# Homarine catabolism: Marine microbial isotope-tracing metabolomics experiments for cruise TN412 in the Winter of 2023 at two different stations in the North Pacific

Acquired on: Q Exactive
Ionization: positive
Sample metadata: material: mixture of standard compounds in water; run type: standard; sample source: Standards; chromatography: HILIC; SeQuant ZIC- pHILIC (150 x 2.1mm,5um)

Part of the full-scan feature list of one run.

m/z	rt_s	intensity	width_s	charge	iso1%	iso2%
126.103	1456	1.5e5	20	-	-	-
83.038	1456	1.4e5	9	-	-	-
127.087	1456	5.1e4	32	-	-	-
156.946	1456	3.2e4	41	-	-	-
158.093	1456	2.9e4	15	-	-	-
192.138	1456	2.8e4	17	-	-	-
161.041	1456	2.7e4	4	-	-	-
143.082	1456	2.7e4	41	-	-	-
133.061	1456	2.6e4	7	-	-	-
128.082	1457	7.6e4	18	-	-	-
138.066	1457	7.4e4	53	-	-	-
122.970	1457	4.6e4	12	-	-	-
144.113	1457	2.7e4	19	-	-	-
88.024	1457	7.2e4	17	-	-	-
214.255	1458	2.6e4	12	-	-	-
285.928	1459	2.7e4	26	-	-	-
183.102	1460	3.0e4	7	-	-	-
157.086	1460	2.6e4	28	-	-	-
111.039	1461	1.1e5	4	-	-	-
350.899	1463	3.8e4	19	-	-	-
163.033	1463	3.1e4	31	-	-	-
303.927	1463	3.1e4	23	-	-	-
292.908	1464	5.3e4	23	-	-	-
83.038	1465	1.3e5	9	-	-	-
155.093	1465	3.6e4	25	-	-	-
168.946	1465	3.4e4	24	-	-	-
117.981	1465	2.6e4	22	-	-	-
122.060	1466	2.8e4	14	-	-	-
98.991	1467	8.3e4	11	-	-	-
117.066	1468	9.6e4	50	-	-	-
88.024	1468	7.5e4	9	-	-	-
154.098	1468	3.3e4	7	-	-	-
99.988	1468	2.6e4	7	-	-	-
97.077	1469	1.4e5	67	-	-	-
151.098	1469	3.5e4	14	-	-	-
168.069	1469	3.5e4	17	-	-	-
98.978	1469	3.0e4	16	-	-	-
196.961	1470	4.3e4	62	-	-	-
200.043	1470	2.8e4	32	-	-	-
126.103	1471	1.8e5	11	-	-	-
76.040	1471	1.4e5	37	-	-	-
83.039	1471	1.4e5	6	-	-	-
94.546	1471	9.6e4	11	-	-	-
144.077	1471	5.0e4	18	-	-	-
105.066	1471	3.7e4	14	-	-	-
99.075	1471	3.0e4	6	-	-	-
179.093	1471	3.0e4	21	-	-	-
221.024	1471	2.8e4	12	-	-	-
83.039	1472	7.4e4	10	-	-	-
191.958	1472	2.7e4	19	-	-	-
83.038	1473	1.3e5	9	-	-	-
183.102	1474	3.0e4	10	-	-	-
233.123	1474	2.6e4	9	-	-	-
224.950	1475	3.1e4	35	-	-	-
216.969	1476	3.9e4	50	-	-	-
234.134	1478	2.6e4	16	-	-	-
84.056	1479	2.5e5	101	-	-	-
166.098	1479	2.6e4	16	-	-	-
62.061	1480	1.1e5	21	-	-	-
88.024	1480	6.8e4	7	-	-	-
221.920	1480	3.1e4	20	-	-	-
208.967	1480	3.0e4	16	-	-	-
184.057	1480	2.8e4	29	-	-	-
98.978	1481	3.6e4	11	-	-	-
142.061	1482	7.1e4	68	-	-	-
213.939	1482	2.9e4	30	-	-	-
169.086	1482	2.7e4	7	-	-	-
206.934	1482	2.7e4	17	-	-	-
116.989	1483	1.0e5	10	-	-	-
102.055	1483	7.1e4	52	-	-	-
151.098	1483	3.0e4	16	-	-	-
192.990	1483	2.7e4	32	-	-	-
88.024	1484	9.6e4	4	-	-	-
74.976	1484	2.8e4	39	-	-	-
142.004	1485	6.2e4	52	-	-	-
141.114	1488	2.4e5	4	-	-	-
148.097	1488	3.9e4	6	-	-	-
116.988	1489	9.3e4	4	-	-	-
127.075	1489	5.2e4	5	-	-	-
141.066	1489	3.3e4	8	-	-	-
88.024	1490	7.2e4	6	-	-	-
106.087	1490	2.7e4	20	-	-	-
149.060	1491	3.1e4	15	-	-	-
98.991	1492	1.0e5	22	-	-	-
137.984	1493	8.9e4	16	-	-	-
201.021	1495	2.6e4	6	-	-	-
